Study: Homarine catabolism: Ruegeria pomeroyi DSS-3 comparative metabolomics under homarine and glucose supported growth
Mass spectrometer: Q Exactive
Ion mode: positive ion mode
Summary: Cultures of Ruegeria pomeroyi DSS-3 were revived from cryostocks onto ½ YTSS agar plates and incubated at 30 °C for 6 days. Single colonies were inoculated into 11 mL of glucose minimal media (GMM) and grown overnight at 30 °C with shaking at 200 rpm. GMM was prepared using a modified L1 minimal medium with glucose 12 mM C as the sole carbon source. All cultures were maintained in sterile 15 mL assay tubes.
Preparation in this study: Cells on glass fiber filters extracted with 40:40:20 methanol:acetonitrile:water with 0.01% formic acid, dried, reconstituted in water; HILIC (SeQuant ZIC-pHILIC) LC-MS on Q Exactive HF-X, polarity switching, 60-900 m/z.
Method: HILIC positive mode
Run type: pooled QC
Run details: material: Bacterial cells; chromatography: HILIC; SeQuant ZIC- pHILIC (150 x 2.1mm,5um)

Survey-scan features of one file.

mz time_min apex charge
69.0454 10.26 8.9e4 -
117.0661 10.26 8.8e4 -
117.1025 10.26 8.4e4 -
115.0868 10.26 7.3e4 -
99.0921 10.26 6.4e4 -
76.0763 10.26 6.1e4 -
123.1146 10.26 6.0e4 -
153.0902 10.26 5.0e4 -
129.1023 10.26 4.9e4 -
117.1137 10.26 4.6e4 -
127.0867 10.26 4.3e4 -
126.0663 10.26 3.9e4 -
162.0953 10.26 3.9e4 -
128.0819 10.26 3.9e4 -
100.0509 10.26 3.9e4 -
131.0815 10.26 3.8e4 -
140.0818 10.26 3.7e4 -
119.0825 10.26 2.9e4 -
145.0971 10.26 2.8e4 -
105.0666 10.26 2.3e4 -
199.1269 10.26 2.2e4 -
174.0109 10.28 1.3e5 -
189.9848 10.28 2.0e4 -
102.0553 10.29 8.0e4 -
115.0868 10.30 1.4e5 -
69.0454 10.30 1.3e5 -
88.0762 10.30 1.3e5 -
99.0920 10.30 1.2e5 -
162.0760 10.30 1.1e5 -
124.1001 10.30 1.1e5 -
91.0507 10.30 8.9e4 -
89.0350 10.30 8.8e4 -
113.0711 10.30 8.8e4 -
99.0557 10.30 8.6e4 -
76.0763 10.30 8.5e4 -
129.1023 10.30 8.3e4 -
127.0866 10.30 8.2e4 -
123.1146 10.30 7.4e4 -
100.0509 10.30 7.2e4 -
126.0662 10.30 7.1e4 -
112.0871 10.30 6.9e4 -
131.0815 10.30 6.8e4 -
124.0870 10.30 6.6e4 -
153.0901 10.30 6.5e4 -
140.0817 10.30 6.4e4 -
128.0819 10.30 6.3e4 -
113.1076 10.30 6.1e4 -
146.0923 10.30 5.0e4 -
119.0822 10.30 4.9e4 -
88.0510 10.30 4.8e4 -
117.1137 10.30 4.7e4 -
129.0660 10.30 4.5e4 -
145.0970 10.30 4.1e4 -
132.0767 10.30 3.9e4 -
122.0713 10.30 3.7e4 -
132.1019 10.30 3.2e4 -
130.0611 10.30 3.1e4 -
168.0688 10.30 2.8e4 -
115.0504 10.30 2.5e4 -
156.0767 10.30 2.2e4 -
153.0770 10.30 2.1e4 -
138.0549 10.30 2.1e4 -
127.0503 10.30 1.9e4 -
162.1125 10.30 1.8e4 -
106.0865 10.30 1.2e5 -
74.0607 10.31 1.2e5 -
102.0553 10.32 9.1e4 -
198.0428 10.32 1.7e4 -
164.0293 10.33 3.5e4 -
74.0607 10.33 1.2e5 1
138.0912 10.33 4.6e4 1
159.1572 10.35 2.2e4 -
159.1208 10.37 4.0e4 -
138.0912 10.37 4.6e4 -
236.0723 10.38 2.7e4 -
333.0861 10.39 1.7e4 -
174.0760 10.40 4.5e4 -
173.0920 10.40 2.2e4 -
90.0918 10.41 1.2e5 -
143.0813 10.41 1.2e5 -
181.0113 10.41 1.1e5 -
91.0507 10.41 1.1e5 -
76.0763 10.41 1.1e5 -
113.0711 10.41 1.1e5 -
69.0454 10.41 1.0e5 -
99.0557 10.41 9.9e4 -
129.1023 10.41 9.8e4 -
89.0350 10.41 9.6e4 -
162.0760 10.41 9.3e4 -
140.0817 10.41 9.2e4 -
97.9917 10.41 9.2e4 -
127.0866 10.41 9.1e4 -
124.1001 10.41 8.2e4 -
131.0815 10.41 8.1e4 -
128.0818 10.41 8.0e4 -
126.0662 10.41 7.9e4 -
112.0871 10.41 7.7e4 -
114.0664 10.41 7.5e4 -
113.1075 10.41 7.5e4 -
119.0821 10.41 7.3e4 -
